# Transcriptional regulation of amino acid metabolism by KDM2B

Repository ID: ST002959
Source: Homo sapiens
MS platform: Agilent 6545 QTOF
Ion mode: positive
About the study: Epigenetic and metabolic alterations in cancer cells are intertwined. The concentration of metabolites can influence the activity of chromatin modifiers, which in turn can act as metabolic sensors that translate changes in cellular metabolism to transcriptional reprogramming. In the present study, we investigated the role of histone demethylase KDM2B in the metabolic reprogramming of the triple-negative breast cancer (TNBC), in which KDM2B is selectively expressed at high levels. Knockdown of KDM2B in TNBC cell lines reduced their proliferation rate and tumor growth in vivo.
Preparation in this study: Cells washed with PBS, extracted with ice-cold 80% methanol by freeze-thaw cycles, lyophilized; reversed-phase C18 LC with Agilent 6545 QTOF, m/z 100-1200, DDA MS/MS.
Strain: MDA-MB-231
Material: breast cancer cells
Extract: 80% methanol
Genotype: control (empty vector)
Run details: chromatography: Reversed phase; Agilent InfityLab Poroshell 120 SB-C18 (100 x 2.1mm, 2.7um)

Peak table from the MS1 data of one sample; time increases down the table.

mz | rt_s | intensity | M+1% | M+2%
358.357 | 75 | 1.9e5 | - | -
245.135 | 76 | 1.2e6 | - | -
173.164 | 76 | 5.9e5 | - | -
181.032 | 76 | 5.0e5 | - | -
462.805 | 76 | 2.9e5 | - | -
331.302 | 76 | 2.3e5 | - | -
168.032 | 76 | 2.2e5 | - | -
233.062 | 76 | 2.0e5 | - | -
442.820 | 76 | 1.8e5 | - | -
282.117 | 77 | 1.2e6 | 12 | -
208.981 | 77 | 7.5e5 | - | -
229.128 | 77 | 6.5e5 | - | -
212.953 | 77 | 5.8e5 | - | -
187.126 | 77 | 4.9e5 | - | -
404.024 | 77 | 4.5e5 | - | -
292.102 | 77 | 4.2e5 | - | -
315.142 | 77 | 3.8e5 | - | -
285.068 | 77 | 3.6e5 | - | -
389.179 | 77 | 3.2e5 | - | -
230.963 | 77 | 2.9e5 | - | -
474.035 | 77 | 2.3e5 | - | -
115.037 | 78 | 1.3e6 | - | -
205.081 | 78 | 8.4e5 | - | -
235.092 | 78 | 8.3e5 | - | -
354.076 | 78 | 8.0e5 | - | -
365.104 | 78 | 5.1e5 | - | -
372.737 | 78 | 3.7e5 | - | -
452.052 | 78 | 3.1e5 | - | -
456.719 | 78 | 2.6e5 | - | -
214.968 | 78 | 2.5e5 | - | -
315.969 | 78 | 2.4e5 | - | -
207.058 | 78 | 2.2e5 | - | -
412.035 | 78 | 2.0e5 | - | -
348.069 | 78 | 1.9e5 | - | -
362.984 | 78 | 1.9e5 | - | -
891.967 | 78 | 1.8e5 | - | -
196.864 | 78 | 1.3e6 | - | -
257.073 | 78 | 4.4e5 | - | -
227.063 | 78 | 4.1e5 | - | -
447.988 | 78 | 2.7e5 | - | -
173.042 | 78 | 2.4e5 | - | -
364.037 | 78 | 2.2e5 | - | -
773.013 | 78 | 1.7e5 | - | -
337.159 | 79 | 9.3e5 | 16 | -
163.976 | 79 | 8.8e5 | - | -
208.890 | 79 | 7.4e5 | - | -
222.096 | 79 | 6.1e5 | - | -
338.805 | 79 | 5.0e5 | - | -
98.060 | 79 | 3.4e5 | - | -
260.052 | 79 | 3.3e5 | - | -
416.416 | 79 | 3.2e5 | - | -
196.073 | 79 | 3.2e5 | - | -
253.969 | 79 | 3.0e5 | - | -
302.037 | 79 | 2.8e5 | - | -
172.152 | 79 | 2.8e5 | - | -
275.951 | 79 | 2.3e5 | - | -
271.039 | 79 | 1.9e5 | - | -
384.966 | 79 | 1.8e5 | - | -
432.692 | 79 | 1.7e5 | - | -
337.951 | 79 | 1.7e5 | - | -
223.012 | 80 | 9.4e5 | - | -
141.065 | 80 | 5.7e5 | - | -
277.088 | 80 | 4.1e5 | - | -
280.970 | 80 | 3.6e5 | - | -
193.130 | 80 | 3.3e5 | - | -
217.993 | 80 | 3.1e5 | - | -
167.031 | 80 | 3.1e5 | - | -
342.970 | 80 | 3.1e5 | - | -
320.988 | 80 | 3.0e5 | - | -
264.852 | 80 | 2.9e5 | - | -
234.935 | 80 | 2.3e5 | - | -
298.100 | 80 | 2.3e5 | - | -
892.288 | 80 | 2.0e5 | - | -
454.722 | 80 | 1.9e5 | - | -
851.948 | 80 | 1.9e5 | - | -
161.091 | 80 | 1.3e6 | - | -
204.086 | 80 | 1.2e6 | - | -
427.094 | 80 | 4.3e5 | - | -
178.070 | 80 | 2.3e5 | - | -
216.922 | 81 | 1.5e6 | - | -
209.058 | 81 | 1.0e6 | - | -
611.024 | 81 | 4.8e5 | 18 | -
218.919 | 81 | 4.5e5 | - | -
266.848 | 81 | 2.7e5 | - | -
274.880 | 81 | 2.3e5 | - | -
232.896 | 81 | 2.2e5 | - | -
449.076 | 81 | 1.9e5 | - | -
426.991 | 82 | 9.6e5 | - | -
448.972 | 82 | 8.0e5 | 10 | -
772.011 | 82 | 7.4e5 | - | -
731.991 | 82 | 7.2e5 | 29 | 34
226.950 | 82 | 6.7e5 | - | -
793.992 | 82 | 6.3e5 | 18 | -
641.059 | 82 | 4.8e5 | - | -
589.044 | 82 | 4.6e5 | 20 | -
663.041 | 82 | 4.5e5 | 49 | -
668.025 | 82 | 3.9e5 | 24 | -
750.027 | 82 | 3.6e5 | - | -
470.954 | 82 | 3.4e5 | - | -
241.079 | 82 | 3.1e5 | - | -
789.950 | 82 | 2.9e5 | - | -
652.554 | 82 | 2.8e5 | - | -
690.006 | 82 | 2.7e5 | - | -
646.043 | 82 | 2.3e5 | - | -
633.006 | 82 | 2.3e5 | - | -
791.947 | 82 | 2.0e5 | - | -
728.046 | 82 | 2.0e5 | - | -
742.021 | 82 | 2.0e5 | - | -
584.088 | 82 | 1.9e5 | - | -
393.052 | 82 | 1.8e5 | - | -
330.138 | 82 | 9.8e5 | 12 | -
150.021 | 82 | 9.7e5 | - | -
406.131 | 82 | 8.0e5 | - | -
625.115 | 82 | 6.4e5 | 24 | -
172.003 | 82 | 5.4e5 | - | -
351.067 | 82 | 3.1e5 | - | -
242.063 | 82 | 2.9e5 | - | -
527.157 | 82 | 2.3e5 | - | -
384.149 | 82 | 2.1e5 | - | -
343.106 | 82 | 1.7e5 | - | -
573.947 | 83 | 1.4e6 | 10 | -
263.087 | 83 | 8.1e5 | - | -
365.105 | 83 | 6.5e5 | - | -
154.097 | 83 | 5.5e5 | - | -
595.931 | 83 | 5.3e5 | - | -
255.097 | 83 | 4.9e5 | - | -
189.073 | 83 | 4.8e5 | - | -
254.607 | 83 | 3.6e5 | - | -
649.942 | 83 | 3.5e5 | - | -
190.118 | 83 | 3.4e5 | - | -
671.923 | 83 | 3.4e5 | - | -
568.184 | 83 | 3.3e5 | - | -
693.907 | 83 | 2.2e5 | - | -
220.081 | 84 | 1.4e6 | 7 | -
569.977 | 84 | 7.4e5 | - | -
246.090 | 84 | 6.1e5 | - | -
368.022 | 84 | 4.9e5 | - | -
604.042 | 84 | 3.7e5 | - | -
344.066 | 84 | 3.3e5 | - | -
405.009 | 84 | 2.6e5 | - | -
545.959 | 84 | 2.3e5 | - | -
360.149 | 84 | 2.3e5 | - | -
494.985 | 84 | 2.0e5 | - | -
1057.098 | 84 | 2.0e5 | - | -
567.939 | 84 | 2.0e5 | - | -
855.065 | 84 | 1.4e6 | 24 | -
577.965 | 84 | 1.3e6 | 16 | -
276.118 | 84 | 1.2e6 | - | -
238.037 | 84 | 1.1e6 | - | -
877.048 | 84 | 1.1e6 | 30 | -
582.059 | 84 | 1.1e6 | 21 | -
231.097 | 84 | 8.9e5 | - | -
381.150 | 84 | 7.9e5 | - | -
176.091 | 84 | 6.8e5 | - | -
172.120 | 84 | 6.4e5 | 16 | -
957.010 | 84 | 6.2e5 | 34 | -
899.028 | 84 | 6.0e5 | - | -
547.994 | 84 | 5.5e5 | 17 | -
333.176 | 84 | 5.2e5 | - | -
210.043 | 84 | 5.2e5 | - | -
935.030 | 84 | 5.1e5 | 27 | -
216.029 | 84 | 5.1e5 | - | -
244.128 | 84 | 5.0e5 | - | -
549.969 | 84 | 4.9e5 | - | -
422.035 | 84 | 4.8e5 | - | -
343.233 | 84 | 4.7e5 | - | -
314.083 | 84 | 4.6e5 | - | -
164.091 | 84 | 4.4e5 | - | -
382.133 | 84 | 4.0e5 | - | -
306.128 | 84 | 3.9e5 | - | -
216.631 | 84 | 3.8e5 | - | -
363.186 | 84 | 3.5e5 | - | -
978.996 | 84 | 3.4e5 | - | -
751.089 | 84 | 3.3e5 | - | -
703.515 | 84 | 3.3e5 | - | -
357.248 | 84 | 3.2e5 | - | -
232.024 | 84 | 3.1e5 | - | -
594.993 | 84 | 3.0e5 | - | -
110.060 | 84 | 2.8e5 | - | -
714.506 | 84 | 2.5e5 | - | -
286.104 | 84 | 2.5e5 | - | -
921.010 | 84 | 2.4e5 | - | -
292.102 | 84 | 2.2e5 | - | -
473.118 | 84 | 2.1e5 | - | -
268.610 | 84 | 2.0e5 | - | -
442.154 | 84 | 2.0e5 | - | -
599.948 | 84 | 1.8e5 | - | -
440.095 | 84 | 1.8e5 | - | -
481.955 | 84 | 1.8e5 | - | -
290.134 | 84 | 1.8e5 | - | -
507.258 | 84 | 1.7e5 | - | -
461.008 | 84 | 1.7e5 | - | -
254.133 | 84 | 1.7e5 | - | -
743.497 | 84 | 1.7e5 | - | -
114.091 | 85 | 1.3e6 | - | -
228.097 | 85 | 1.2e6 | - | -
249.107 | 85 | 8.8e5 | - | -
222.997 | 85 | 8.1e5 | - | -
215.046 | 85 | 7.8e5 | - | -
526.953 | 85 | 5.4e5 | 34 | -
